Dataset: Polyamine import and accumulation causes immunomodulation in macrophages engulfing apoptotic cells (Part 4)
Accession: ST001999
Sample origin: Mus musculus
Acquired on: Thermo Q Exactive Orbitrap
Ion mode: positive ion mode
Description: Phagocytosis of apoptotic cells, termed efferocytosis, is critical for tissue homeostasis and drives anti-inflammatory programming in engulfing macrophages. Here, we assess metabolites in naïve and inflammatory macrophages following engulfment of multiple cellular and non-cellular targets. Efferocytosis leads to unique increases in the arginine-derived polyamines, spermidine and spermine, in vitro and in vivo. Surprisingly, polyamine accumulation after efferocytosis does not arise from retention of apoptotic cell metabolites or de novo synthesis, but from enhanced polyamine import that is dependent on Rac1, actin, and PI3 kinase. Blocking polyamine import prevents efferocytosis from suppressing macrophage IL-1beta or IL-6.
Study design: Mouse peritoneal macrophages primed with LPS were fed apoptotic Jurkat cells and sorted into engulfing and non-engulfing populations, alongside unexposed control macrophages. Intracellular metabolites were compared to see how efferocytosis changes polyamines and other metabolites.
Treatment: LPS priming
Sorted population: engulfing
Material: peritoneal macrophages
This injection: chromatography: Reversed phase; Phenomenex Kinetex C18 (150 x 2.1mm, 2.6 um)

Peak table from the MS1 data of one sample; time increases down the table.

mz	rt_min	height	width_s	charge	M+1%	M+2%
383.921	4.32	1.2e5	16	-	-	-
169.086	4.32	1.0e5	6	-	-	-
115.964	4.33	9.8e5	16	-	-	-
305.899	4.33	6.0e5	19	-	-	-
99.013	4.33	5.7e5	30	-	-	-
112.967	4.33	5.6e5	43	-	-	-
237.992	4.33	4.5e5	20	-	-	-
159.965	4.33	2.0e5	3	-	-	-
98.016	4.33	1.7e5	23	-	-	-
168.990	4.33	1.2e5	21	-	-	-
142.967	4.33	1.1e5	5	-	-	-
390.836	4.33	1.0e5	6	-	-	-
182.999	4.33	9.8e4	4	-	-	-
164.979	4.33	9.2e4	4	-	-	-
98.097	4.33	9.0e4	2	-	-	-
126.990	4.33	8.8e4	5	-	-	-
241.883	4.33	8.6e4	3	-	-	-
114.961	4.33	8.4e4	2	-	-	-
77.999	4.33	1.0e6	30	-	-	-
72.938	4.33	4.4e5	40	-	-	-
256.002	4.33	2.8e5	26	-	-	-
127.972	4.33	1.5e5	31	-	-	-
110.017	4.34	5.0e5	6	-	-	-
109.516	4.34	8.9e4	3	-	-	-
218.983	4.35	8.0e4	2	-	-	-
112.520	4.35	2.2e5	1	-	-	-
113.968	4.35	1.7e5	1	-	-	-
85.065	4.35	1.4e5	7	-	-	-
306.891	4.35	8.9e4	5	-	-	-
113.960	4.36	2.2e5	10	-	-	-
141.952	4.36	1.4e5	4	-	-	-
176.952	4.36	8.7e4	3	-	-	-
364.797	4.36	8.7e4	4	-	-	-
187.959	4.36	8.6e4	10	-	-	-
129.102	4.36	7.5e4	1	-	-	-
114.964	4.37	6.1e5	35	-	-	-
114.961	4.37	1.1e5	13	-	-	-
134.118	4.37	1.0e5	17	-	-	-
127.112	4.37	9.3e4	2	-	-	-
292.903	4.37	7.5e4	3	-	-	-
113.108	4.37	4.8e5	24	-	-	-
143.154	4.37	1.3e5	18	-	-	-
188.996	4.37	1.1e5	2	-	-	-
308.857	4.37	1.1e5	6	-	-	-
249.938	4.37	9.1e4	3	-	-	-
107.518	4.38	3.0e5	25	-	-	-
130.977	4.38	1.5e5	22	-	-	-
114.021	4.38	1.0e5	6	-	-	-
230.889	4.38	9.1e4	14	-	-	-
267.901	4.38	8.6e4	3	-	-	-
182.998	4.38	8.5e4	4	-	-	-
119.523	4.39	1.0e5	3	-	-	-
80.050	4.39	9.0e4	11	-	-	-
138.028	4.40	2.0e5	14	-	-	-
125.060	4.40	7.7e4	4	-	-	-
173.977	4.40	7.7e4	4	-	-	-
123.092	4.41	8.7e4	2	-	-	-
100.014	4.41	1.3e5	35	-	-	-
351.012	4.41	9.2e4	2	-	-	-
157.133	4.42	1.3e5	25	-	-	-
98.517	4.42	1.0e5	11	-	-	-
236.906	4.42	8.9e4	14	-	-	-
141.952	4.42	1.3e5	5	-	-	-
318.906	4.42	1.1e5	10	-	-	-
218.983	4.42	8.5e4	2	-	-	-
181.122	4.42	7.1e4	2	-	-	-
112.062	4.43	8.7e4	3	-	-	-
144.138	4.43	1.1e5	10	-	-	-
112.956	4.43	8.2e4	6	-	-	-
115.964	4.44	8.3e5	1	-	-	-
132.048	4.44	9.3e4	4	-	-	-
98.962	4.44	9.1e4	4	-	-	-
112.520	4.45	1.3e5	5	-	-	-
90.092	4.45	3.0e5	30	-	-	-
141.139	4.45	2.1e5	28	-	-	-
113.960	4.45	2.1e5	10	-	-	-
71.061	4.45	8.9e4	10	-	-	-
153.998	4.45	8.0e4	2	-	-	-
197.153	4.45	7.7e4	3	-	-	-
110.017	4.47	2.8e5	4	-	-	-
209.153	4.47	8.0e4	3	-	-	-
201.972	4.47	7.9e4	3	-	-	-
101.509	4.47	8.5e4	7	-	-	-
141.953	4.48	1.3e5	7	-	-	-
159.976	4.48	9.4e4	10	-	-	-
102.533	4.48	8.9e4	2	-	-	-
111.067	4.48	8.9e4	2	-	-	-
188.995	4.48	8.4e4	19	-	-	-
125.973	4.48	8.1e4	7	-	-	-
90.009	4.48	2.1e5	3	-	-	-
112.520	4.48	1.6e5	9	-	-	-
127.050	4.48	9.8e4	3	-	-	-
344.013	4.48	9.1e4	4	-	-	-
115.980	4.49	1.2e5	34	-	-	-
182.977	4.50	3.7e5	26	-	-	-
154.985	4.50	1.4e5	1	-	-	-
275.888	4.50	9.7e4	4	-	-	-
123.092	4.50	8.6e4	5	-	-	-
139.047	4.50	8.0e4	2	-	-	-
123.081	4.51	8.8e4	4	-	-	-
